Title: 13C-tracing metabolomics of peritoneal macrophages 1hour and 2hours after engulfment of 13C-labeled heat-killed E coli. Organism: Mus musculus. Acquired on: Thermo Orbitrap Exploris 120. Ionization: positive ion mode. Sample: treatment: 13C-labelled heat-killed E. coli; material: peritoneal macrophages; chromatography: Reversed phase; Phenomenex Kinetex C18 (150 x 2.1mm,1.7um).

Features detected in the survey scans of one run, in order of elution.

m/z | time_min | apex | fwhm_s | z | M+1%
471.350 | 2.34 | 9.3e4 | 3 | - | -
800.557 | 2.34 | 7.9e4 | 27 | - | -
476.275 | 2.34 | 7.7e4 | 4 | - | -
563.933 | 2.34 | 7.1e4 | 3 | - | -
205.017 | 2.34 | 5.9e4 | 17 | - | -
114.017 | 2.34 | 5.9e4 | 13 | - | -
145.122 | 2.34 | 5.7e4 | 1 | - | -
472.353 | 2.34 | 2.3e5 | 3 | - | -
360.363 | 2.34 | 9.3e4 | 3 | - | -
195.160 | 2.34 | 8.3e4 | 15 | - | -
111.092 | 2.35 | 7.8e5 | 4 | - | -
153.114 | 2.35 | 5.9e5 | 6 | 1 | 9
99.092 | 2.35 | 3.8e5 | 2 | - | -
113.107 | 2.35 | 3.1e5 | 3 | - | -
114.103 | 2.35 | 2.4e5 | 2 | - | -
152.118 | 2.35 | 2.2e5 | 6 | - | -
101.108 | 2.35 | 1.8e5 | 1 | - | -
221.154 | 2.35 | 1.4e5 | 2 | - | -
142.134 | 2.35 | 1.3e5 | 4 | - | -
166.134 | 2.35 | 1.2e5 | 6 | - | -
139.098 | 2.35 | 1.1e5 | 3 | - | -
497.345 | 2.35 | 8.8e4 | 4 | - | -
127.087 | 2.35 | 8.1e4 | 15 | - | -
144.113 | 2.35 | 7.7e4 | 11 | - | -
616.463 | 2.35 | 7.0e4 | 1 | - | -
183.160 | 2.35 | 6.8e4 | 3 | - | -
139.123 | 2.35 | 6.0e4 | 19 | - | -
123.092 | 2.35 | 5.7e4 | 9 | - | -
494.335 | 2.35 | 4.5e4 | 3 | - | -
112.520 | 2.35 | 1.5e5 | 9 | - | -
361.235 | 2.35 | 6.0e4 | 1 | - | -
384.329 | 2.35 | 4.5e4 | 6 | - | -
86.097 | 2.35 | 4.4e4 | 6 | - | -
115.050 | 2.36 | 2.8e5 | 2 | - | -
76.039 | 2.36 | 1.6e5 | 3 | - | -
86.079 | 2.36 | 1.6e5 | 2 | - | -
129.066 | 2.36 | 1.5e5 | 2 | - | -
115.087 | 2.36 | 1.3e5 | 4 | - | -
541.419 | 2.36 | 1.0e5 | 3 | 2 | 83
85.040 | 2.36 | 8.9e4 | 11 | - | -
114.074 | 2.36 | 7.6e4 | 6 | - | -
100.063 | 2.36 | 6.8e4 | 5 | - | -
117.066 | 2.36 | 6.3e4 | 11 | - | -
537.536 | 2.36 | 6.8e4 | 10 | - | -
576.466 | 2.36 | 5.6e4 | 4 | - | -
156.077 | 2.36 | 5.1e4 | 7 | - | -
484.385 | 2.37 | 3.2e5 | 2 | - | -
532.358 | 2.37 | 2.3e5 | 3 | 2 | 69
518.889 | 2.37 | 1.0e5 | 2 | - | -
771.575 | 2.37 | 7.0e4 | 12 | - | -
83.394 | 2.37 | 5.9e4 | 19 | - | -
558.319 | 2.37 | 2.8e5 | 3 | 1 | 32
482.288 | 2.37 | 1.2e5 | 2 | - | -
489.340 | 2.37 | 8.7e4 | 1 | - | -
580.302 | 2.37 | 5.5e4 | 3 | - | -
279.159 | 2.38 | 4.8e5 | 2 | 1 | 16
440.358 | 2.38 | 2.7e5 | 2 | 1 | 30
179.093 | 2.38 | 2.4e5 | 2 | - | -
149.023 | 2.38 | 1.8e5 | 2 | - | -
445.314 | 2.38 | 1.8e5 | 2 | - | -
110.522 | 2.38 | 1.6e5 | 8 | - | -
175.098 | 2.38 | 1.3e5 | 2 | - | -
206.166 | 2.38 | 7.8e4 | 2 | - | -
235.167 | 2.38 | 7.5e4 | 5 | - | -
233.151 | 2.38 | 7.2e4 | 1 | - | -
219.135 | 2.38 | 6.2e4 | 3 | - | -
249.182 | 2.38 | 5.1e4 | 2 | - | -
178.134 | 2.38 | 5.0e4 | 1 | - | -
207.160 | 2.38 | 5.0e4 | 5 | - | -
189.113 | 2.38 | 4.5e4 | 2 | - | -
396.332 | 2.38 | 3.6e5 | 1 | 1 | 27
401.287 | 2.38 | 3.5e5 | 1 | 1 | 19
205.086 | 2.38 | 6.2e4 | 1 | - | -
357.261 | 2.38 | 4.2e5 | 2 | 1 | 19
352.306 | 2.38 | 3.2e5 | 2 | 1 | 19
308.280 | 2.38 | 2.8e5 | 2 | - | -
284.331 | 2.38 | 1.7e5 | 11 | - | -
335.279 | 2.38 | 1.5e5 | 2 | - | -
380.337 | 2.38 | 8.2e4 | 2 | - | -
169.108 | 2.38 | 6.4e4 | 15 | - | -
176.106 | 2.38 | 5.3e4 | 6 | - | -
339.208 | 2.38 | 4.8e4 | 1 | - | -
313.235 | 2.39 | 6.1e5 | 2 | 1 | 16
291.253 | 2.39 | 2.5e5 | 2 | - | -
336.311 | 2.39 | 1.9e5 | 2 | - | -
269.208 | 2.39 | 6.7e4 | 2 | - | -
519.406 | 2.39 | 5.5e4 | 1 | - | -
480.309 | 2.39 | 1.5e5 | 4 | 1 | 36
780.589 | 2.39 | 9.5e4 | 40 | - | -
160.074 | 2.39 | 7.2e4 | 10 | - | -
170.092 | 2.39 | 6.0e4 | 19 | - | -
510.345 | 2.40 | 2.5e5 | 4 | 2 | 44
142.098 | 2.40 | 1.5e5 | 9 | - | -
559.517 | 2.40 | 1.0e5 | 11 | - | -
128.082 | 2.40 | 7.5e4 | 7 | - | -
456.367 | 2.40 | 7.2e4 | 2 | - | -
496.876 | 2.40 | 7.2e4 | 3 | - | -
340.348 | 2.40 | 7.1e4 | 3 | - | -
502.292 | 2.40 | 5.8e4 | 12 | - | -
321.167 | 2.40 | 5.3e4 | 2 | - | -
